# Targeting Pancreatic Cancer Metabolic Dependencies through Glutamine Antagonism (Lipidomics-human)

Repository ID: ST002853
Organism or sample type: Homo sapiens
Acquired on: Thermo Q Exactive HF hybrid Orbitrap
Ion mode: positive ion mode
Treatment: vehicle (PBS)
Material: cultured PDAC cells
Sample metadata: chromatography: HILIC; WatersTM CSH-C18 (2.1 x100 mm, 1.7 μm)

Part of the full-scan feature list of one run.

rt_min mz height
11.11 258.076 2.9e4
11.13 129.039 1.6e5
11.13 90.040 1.5e5
11.13 230.095 1.2e5
11.13 121.487 5.0e4
11.13 106.087 2.7e4
11.13 83.047 2.4e4
11.13 242.996 2.2e4
11.13 193.095 2.1e4
11.16 181.028 3.9e4
11.16 115.123 2.2e4
11.16 304.113 2.0e4
11.18 82.014 1.5e5
11.18 140.002 5.3e4
11.18 212.053 4.7e4
11.18 244.079 2.7e4
11.18 122.007 2.6e4
11.18 383.115 2.2e4
11.18 198.063 2.1e4
11.20 171.169 4.7e4
11.20 233.077 4.1e4
11.20 165.051 3.0e4
11.20 184.045 2.1e4
11.20 180.978 2.0e4
11.22 172.060 1.6e5
11.22 235.128 4.0e4
11.22 155.154 2.6e4
11.25 128.954 3.2e4
11.27 90.092 1.5e5
11.29 406.131 5.9e4
11.32 148.004 1.5e5
11.32 398.109 8.4e4
11.32 230.044 7.0e4
11.32 358.170 6.4e4
11.32 126.047 5.2e4
11.32 92.017 3.8e4
11.32 295.102 2.9e4
11.32 93.602 2.0e4
11.34 246.022 1.2e5
11.34 125.996 7.1e4
